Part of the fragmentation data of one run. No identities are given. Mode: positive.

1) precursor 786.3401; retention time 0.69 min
120.0796 [4]
143.0686 [11]
166.0840 [7]
221.1015 [9]
383.1538 [5]
475.9901 [4]
539.9976 [5]
622.0311 [100]
623.0358 [11]
624.0348 [4]

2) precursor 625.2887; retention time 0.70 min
120.0792 [6]
143.0685 [4]
166.0842 [14]
227.9249 [4]
287.9470 [3]
331.9527 [3]
393.9712 [4]
475.9949 [3]
477.9899 [4]
540.0035 [8]
622.0286 [100]
623.0321 [27]

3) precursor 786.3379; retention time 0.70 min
97.0265 [4]
143.0671 [9]
166.0829 [4]
221.1023 [14]
393.9694 [5]
441.1941 [4]
540.0104 [8]
558.0165 [5]
622.0286 [100]
623.0380 [13]

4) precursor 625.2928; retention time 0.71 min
120.0787 [6]
143.0689 [3]
166.0852 [15]
279.1427 [5]
393.9679 [3]
475.9912 [4]
477.9897 [3]
540.0053 [8]
558.0161 [4]
622.0289 [100]
623.0310 [27]

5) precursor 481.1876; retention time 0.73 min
186.9229 [1]
190.9982 [1]
203.0980 [2]
240.1661 [1]
301.1280 [2]
319.1320 [2]
361.1431 [1]
398.1608 [1]
421.1704 [4]
463.1806 [7]
464.1790 [1]
478.1848 [2]
479.1823 [2]
481.1886 [100]

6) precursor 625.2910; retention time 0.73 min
120.0794 [7]
143.0686 [5]
166.0842 [12]
279.1435 [4]
331.9518 [4]
393.9676 [3]
475.9936 [4]
540.0051 [7]
622.0293 [100]
623.0319 [25]

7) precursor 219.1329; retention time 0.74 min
86.0938 [29]
87.0997 [7]
105.0596 [9]
119.0486 [8]
132.0989 [59]
173.1295 [21]
174.0556 [11]
178.9155 [6]
186.9273 [8]
195.0186 [6]
200.0887 [10]
201.1116 [10]
217.1001 [12]
219.1338 [100]

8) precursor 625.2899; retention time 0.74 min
120.0789 [5]
143.0688 [4]
166.0851 [11]
245.9366 [3]
289.9412 [4]
331.9518 [3]
393.9717 [3]
475.9930 [5]
477.9905 [4]
540.0034 [9]
558.0145 [5]
622.0290 [100]
623.0322 [23]

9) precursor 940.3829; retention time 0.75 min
144.0519 [5]
166.0912 [8]
203.0901 [5]
205.0660 [5]
207.9422 [9]
319.1373 [10]
481.1901 [100]
482.1953 [19]
483.2033 [30]
484.2271 [11]
540.5101 [5]
552.4712 [5]
635.0583 [6]
889.0935 [5]

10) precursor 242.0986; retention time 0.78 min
121.0392 [4]
125.1330 [3]
156.0728 [5]
160.0626 [4]
195.0589 [4]
196.9874 [5]
197.1104 [3]
197.9610 [6]
198.0572 [3]
242.0997 [100]

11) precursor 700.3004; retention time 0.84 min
421.1720 [4]
478.1804 [10]
481.1884 [100]
482.1936 [23]
483.1978 [9]

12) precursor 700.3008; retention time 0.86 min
240.0528 [3]
258.0646 [4]
477.1810 [13]
478.1718 [7]
478.6834 [3]
481.1108 [3]
481.1888 [100]
482.1909 [26]
483.2007 [8]
484.2089 [5]

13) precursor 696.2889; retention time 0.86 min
218.0647 [4]
220.1120 [9]
227.0972 [4]
231.0897 [4]
258.0602 [6]
276.0729 [14]
459.1710 [5]
469.1827 [4]
477.1792 [70]
478.1707 [11]
479.1841 [5]
480.0936 [4]
481.1868 [100]
482.1891 [14]

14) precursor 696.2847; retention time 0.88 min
200.0608 [14]
202.0464 [4]
220.1118 [6]
233.1597 [5]
258.0663 [10]
276.0725 [35]
421.1631 [4]
459.1699 [6]
463.1741 [5]
477.1750 [92]
478.1785 [24]
479.1785 [8]
481.1878 [100]
482.1943 [10]

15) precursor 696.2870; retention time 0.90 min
128.0022 [6]
200.0579 [8]
236.0821 [4]
258.0661 [18]
276.0730 [24]
280.1451 [3]
421.1681 [5]
459.1664 [5]
477.1734 [73]
478.1820 [23]
479.1761 [8]
481.1371 [6]
481.1884 [100]
482.1904 [7]

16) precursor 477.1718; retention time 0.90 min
127.9979 [12]
143.0681 [45]
161.0808 [12]
179.0833 [10]
202.1093 [12]
218.0645 [10]
234.0404 [9]
240.0542 [9]
258.0647 [34]
261.1340 [10]
276.0749 [47]
279.1461 [16]
459.1678 [20]
477.1753 [100]

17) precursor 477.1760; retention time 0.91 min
111.0409 [7]
128.0027 [21]
143.0695 [34]
144.0709 [9]
146.0088 [8]
185.0798 [17]
217.1006 [9]
220.1210 [9]
243.1227 [11]
258.0656 [36]
276.0767 [38]
279.1402 [14]
319.1344 [8]
477.1772 [100]

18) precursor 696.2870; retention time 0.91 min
200.0542 [6]
218.0678 [4]
220.1169 [8]
240.0584 [5]
258.0644 [19]
276.0762 [19]
459.1670 [5]
463.1870 [5]
475.1591 [4]
477.1746 [100]
478.1788 [33]
479.1754 [10]
481.1892 [80]
482.1890 [5]

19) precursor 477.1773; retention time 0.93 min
143.0692 [49]
161.0772 [11]
185.0799 [16]
217.1046 [14]
218.0702 [14]
228.0565 [13]
243.1319 [27]
256.0425 [12]
258.0657 [50]
276.0738 [62]
279.1452 [18]
333.7072 [10]
363.3851 [11]
477.1737 [100]

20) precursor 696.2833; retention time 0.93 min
200.0584 [6]
218.0679 [4]
220.1166 [12]
240.0641 [6]
258.0631 [32]
264.0925 [4]
276.0751 [21]
294.0855 [5]
421.1647 [7]
477.1754 [100]
478.1814 [22]
478.6762 [8]
481.1901 [79]
482.1863 [7]

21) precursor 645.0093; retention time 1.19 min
172.9892 [27]
179.0246 [37]
201.1127 [28]
253.1464 [29]
296.9414 [27]
325.9756 [28]
365.1170 [33]
391.9613 [41]
432.0158 [57]
454.9189 [34]
587.2006 [32]
625.2434 [41]
643.2451 [100]
645.0030 [35]

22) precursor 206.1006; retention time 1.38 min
115.0497 [6]
118.0625 [20]
132.0807 [4]
142.0683 [8]
143.0709 [10]
144.0772 [12]
145.9233 [4]
146.0594 [38]
159.0900 [5]
162.0515 [4]
170.0623 [11]
176.9858 [7]
188.0697 [100]
189.0703 [23]

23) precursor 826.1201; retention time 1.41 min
118.0600 [8]
175.0335 [8]
188.0631 [14]
205.0997 [17]
231.9390 [8]
462.9194 [9]
518.9030 [9]
542.9000 [9]
544.1261 [10]
622.0256 [100]
623.0341 [32]
644.9925 [10]
686.0145 [10]
708.1749 [9]

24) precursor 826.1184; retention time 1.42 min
130.0676 [6]
188.0698 [9]
205.0970 [12]
221.1132 [7]
351.9580 [7]
373.9592 [10]
396.8635 [6]
436.3563 [7]
455.9820 [6]
457.9846 [6]
515.0062 [5]
558.0176 [6]
622.0342 [100]
623.0381 [21]

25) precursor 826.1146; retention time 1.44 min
120.0421 [6]
146.0593 [14]
188.0680 [23]
205.0949 [20]
279.9406 [6]
353.1464 [7]
447.5429 [9]
477.9997 [9]
576.0488 [7]
596.7922 [7]
622.0319 [100]
623.0303 [16]
623.7268 [7]
775.3265 [9]

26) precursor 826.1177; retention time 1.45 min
144.0794 [6]
146.0608 [13]
188.0694 [23]
205.0946 [27]
290.9384 [6]
309.9520 [6]
311.0698 [7]
388.1630 [6]
413.9719 [7]
416.4198 [7]
558.0059 [14]
558.4537 [6]
559.0143 [10]
622.0333 [100]

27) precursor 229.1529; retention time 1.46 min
86.0942 [46]
97.9913 [6]
116.0693 [75]
117.0767 [8]
129.0991 [5]
140.0362 [5]
152.0622 [6]
186.9596 [15]
200.9533 [5]
204.9780 [8]
208.0549 [7]
216.0768 [6]
222.9384 [7]
229.1546 [100]

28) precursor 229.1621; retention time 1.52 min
86.0949 [45]
87.0983 [8]
91.0834 [6]
116.0684 [100]
117.0678 [16]
128.9490 [4]
142.9717 [5]
145.9370 [6]
163.9347 [5]
173.9799 [5]
186.9504 [5]
187.0290 [5]
188.9525 [8]
206.9794 [5]

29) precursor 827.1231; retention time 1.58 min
146.0559 [8]
188.0697 [26]
205.0955 [33]
247.2867 [4]
267.9471 [5]
287.9410 [4]
309.9530 [4]
351.9555 [4]
353.9589 [4]
479.1191 [5]
540.0055 [10]
558.0199 [7]
622.0261 [100]
623.0391 [13]

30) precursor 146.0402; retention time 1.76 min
86.9741 [9]
100.9867 [8]
104.0281 [8]
115.0126 [10]
123.9651 [6]
126.0398 [18]
133.9611 [6]
135.9437 [6]
146.0424 [100]

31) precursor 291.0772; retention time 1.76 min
119.0470 [6]
144.0973 [5]
163.0261 [9]
176.9334 [7]
197.1002 [5]
200.8543 [5]
205.0251 [6]
207.1559 [7]
223.0696 [5]
233.0270 [6]
233.0766 [5]
249.0797 [6]
252.9733 [6]
289.0876 [100]

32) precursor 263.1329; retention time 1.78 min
132.1011 [4]
261.1291 [100]
263.1353 [23]

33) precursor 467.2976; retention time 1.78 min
116.0671 [22]
136.0747 [6]
197.0862 [5]
229.1532 [100]
230.1536 [19]
256.2469 [7]
291.0676 [6]
321.1594 [5]
321.1798 [7]
350.1148 [9]
373.0925 [8]
407.1022 [5]
419.0732 [5]
465.2888 [5]

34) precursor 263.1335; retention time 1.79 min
84.0438 [4]
261.1281 [100]
263.1355 [38]

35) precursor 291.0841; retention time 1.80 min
113.0465 [6]
145.0603 [6]
159.0313 [8]
162.0513 [5]
177.0473 [5]
189.1218 [8]
203.0581 [12]
206.0809 [5]
208.0654 [8]
231.0775 [11]
272.0203 [6]
289.0901 [100]
289.1331 [6]
291.0844 [58]

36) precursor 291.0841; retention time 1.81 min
142.9942 [3]
145.0274 [3]
159.0293 [5]
184.0289 [5]
202.9941 [4]
215.8679 [4]
221.0589 [7]
231.0816 [10]
236.0945 [4]
247.0844 [5]
251.0755 [4]
288.9987 [4]
289.0879 [100]
291.0811 [43]

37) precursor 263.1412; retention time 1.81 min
261.1302 [100]

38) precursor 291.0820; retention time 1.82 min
131.0807 [4]
136.0734 [3]
143.0700 [3]
154.0291 [4]
174.8016 [4]
176.9867 [5]
177.0357 [5]
178.9961 [4]
199.0974 [5]
221.0666 [5]
247.0822 [3]
248.9727 [4]
289.0867 [100]
291.0792 [76]

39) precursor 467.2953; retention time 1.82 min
116.0687 [20]
117.0768 [7]
172.1283 [7]
191.0660 [7]
195.1499 [7]
220.1360 [6]
229.1513 [100]
230.1560 [34]
296.0656 [6]
305.1043 [7]
339.9415 [6]
346.4102 [7]
359.1287 [7]
403.0115 [7]

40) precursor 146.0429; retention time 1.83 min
91.0207 [8]
104.0297 [19]
106.0256 [6]
113.0322 [7]
114.9661 [15]
115.0061 [16]
117.0358 [18]
126.0423 [34]
131.9615 [7]
132.9775 [10]
133.0288 [12]
134.0351 [9]
136.9557 [6]
146.0401 [100]

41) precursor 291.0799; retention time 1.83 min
130.0830 [4]
133.0165 [4]
134.0570 [3]
159.0750 [6]
169.0413 [3]
177.0417 [7]
203.0558 [5]
221.0675 [5]
231.0825 [7]
247.0863 [4]
263.1488 [3]
281.0878 [4]
289.0887 [100]
291.0824 [67]

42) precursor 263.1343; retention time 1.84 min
86.0956 [4]
160.0753 [3]
261.1294 [100]
263.1359 [32]

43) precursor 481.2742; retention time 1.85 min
116.0692 [24]
156.1192 [7]
229.1534 [100]
230.1532 [22]
231.1761 [10]
237.0702 [7]
293.0532 [7]
355.1533 [8]
370.1887 [7]
378.0602 [8]
381.2333 [7]
394.2005 [8]
438.9339 [8]
478.2016 [8]

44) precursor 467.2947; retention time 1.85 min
86.0962 [6]
116.0684 [23]
129.0557 [4]
189.0478 [4]
204.0152 [5]
213.0235 [4]
229.1531 [100]
230.1551 [16]
261.0379 [4]
270.1006 [6]
275.1556 [4]
293.0661 [4]
451.1725 [6]
465.2407 [4]

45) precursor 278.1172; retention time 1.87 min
86.0583 [17]
119.0100 [20]
132.1048 [15]
149.0361 [18]
157.0024 [21]
182.9901 [14]
193.9390 [17]
194.9369 [13]
205.1133 [15]
209.9800 [13]
213.9225 [15]
251.0771 [21]
275.1072 [22]
276.1136 [100]

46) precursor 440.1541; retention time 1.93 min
143.0302 [9]
204.0903 [8]
218.1112 [8]
240.0734 [7]
269.0859 [9]
271.0733 [7]
292.0908 [8]
298.0987 [7]
301.0787 [12]
326.1024 [10]
331.1220 [9]
332.7620 [7]
350.1269 [11]
440.1552 [100]

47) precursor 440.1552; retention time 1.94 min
127.0353 [11]
176.0280 [10]
186.9888 [8]
189.0060 [7]
220.0671 [8]
230.0669 [8]
240.0752 [21]
247.0511 [12]
259.0538 [9]
301.0870 [23]
329.1152 [8]
330.1127 [8]
438.1818 [9]
440.1534 [100]

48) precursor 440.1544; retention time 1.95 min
117.0085 [8]
121.0907 [9]
167.0719 [13]
175.0238 [13]
191.0627 [9]
193.0342 [8]
201.0415 [8]
211.0556 [15]
240.0741 [41]
259.0489 [10]
301.0831 [22]
410.1676 [8]
431.1537 [9]
440.1516 [100]

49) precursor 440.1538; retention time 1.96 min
175.0269 [5]
199.0246 [6]
217.0369 [6]
240.0760 [10]
259.0461 [7]
260.0996 [5]
273.0305 [5]
292.0811 [6]
302.0934 [11]
331.1179 [6]
350.1301 [7]
378.1123 [8]
431.1491 [6]
440.1556 [100]

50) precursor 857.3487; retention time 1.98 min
127.0375 [15]
143.0695 [100]
185.0798 [14]
197.0666 [21]
203.0880 [41]
220.0576 [24]
221.1006 [39]
241.1464 [14]
279.1414 [52]
279.7954 [15]
383.1508 [22]
417.1577 [14]
441.1993 [22]
661.2858 [15]

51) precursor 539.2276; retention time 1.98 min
113.0593 [7]
159.0465 [7]
181.0972 [7]
183.1117 [11]
192.8627 [8]
195.0398 [6]
253.0405 [7]
261.0937 [10]
301.1191 [12]
375.0885 [7]
506.1195 [8]
536.2498 [6]
537.1818 [11]
539.2308 [100]

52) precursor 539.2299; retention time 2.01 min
142.0885 [8]
161.0811 [6]
175.0292 [6]
216.1084 [6]
229.1047 [5]
261.0975 [8]
262.1280 [6]
280.0530 [8]
368.0954 [6]
377.1782 [9]
448.1344 [6]
467.1548 [5]
480.2175 [10]
539.2280 [100]

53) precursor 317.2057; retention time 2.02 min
87.0396 [14]
154.1239 [9]
166.0529 [7]
166.0866 [9]
172.1305 [48]
173.1402 [9]
182.1162 [13]
209.1458 [7]
215.0876 [9]
261.0510 [7]
263.1507 [9]
281.1338 [10]
315.1081 [12]
317.2053 [100]

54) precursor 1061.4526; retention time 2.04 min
85.0271 [15]
143.0678 [100]
161.0827 [13]
183.0872 [14]
185.0789 [19]
203.0862 [49]
221.1052 [49]
279.1425 [54]
280.1463 [19]
383.1542 [84]
384.1601 [15]
441.2033 [22]
603.2489 [14]
661.2900 [16]

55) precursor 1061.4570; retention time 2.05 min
143.0683 [100]
161.0795 [12]
183.0917 [12]
185.0791 [32]
203.0890 [42]
221.0989 [52]
279.1398 [35]
280.1460 [11]
383.1486 [30]
384.1487 [10]
441.2019 [28]
499.2404 [11]
603.2556 [11]
661.2779 [13]

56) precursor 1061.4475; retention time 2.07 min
113.0596 [18]
117.0521 [10]
143.0681 [72]
144.0728 [12]
183.0837 [11]
185.0787 [29]
203.0904 [100]
221.1017 [52]
279.1428 [48]
280.1534 [14]
325.1118 [14]
383.1628 [14]
441.2054 [33]
603.2512 [18]

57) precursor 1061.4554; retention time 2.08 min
97.0271 [11]
129.0524 [13]
143.0696 [100]
185.0810 [26]
203.0922 [73]
221.1019 [47]
222.1069 [13]
279.1446 [55]
280.1454 [20]
383.1565 [22]
441.1986 [19]
499.2397 [12]
603.2506 [16]
701.2803 [11]

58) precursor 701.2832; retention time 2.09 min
143.0725 [5]
185.0932 [4]
221.0991 [4]
301.1190 [4]
359.1337 [8]
463.1787 [4]
483.5693 [4]
521.2282 [3]
539.2192 [4]
598.4814 [4]
641.2689 [4]
683.2664 [7]
698.7810 [6]
701.2838 [100]

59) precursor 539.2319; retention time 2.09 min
143.0659 [5]
144.0787 [3]
197.0410 [3]
212.1371 [3]
219.1170 [2]
263.0547 [3]
301.1186 [4]
335.2014 [4]
361.1208 [3]
419.1765 [4]
521.2334 [3]
522.2150 [3]
537.2136 [4]
539.2306 [100]

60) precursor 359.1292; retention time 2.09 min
87.0988 [18]
97.0238 [17]
130.0246 [15]
132.1037 [26]
168.0559 [26]
175.0250 [12]
182.1152 [12]
200.1298 [12]
259.0415 [12]
269.0963 [41]
331.1154 [15]
350.1219 [84]
357.1826 [19]
359.1282 [100]

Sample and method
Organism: Homo sapiens
Acquired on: maXis impact HD
Material: stool (fecal swab)
Extract: 90% ethanol-water
Method: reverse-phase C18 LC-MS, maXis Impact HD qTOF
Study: American Gut Phase 1 - Metabolomics
MassIVE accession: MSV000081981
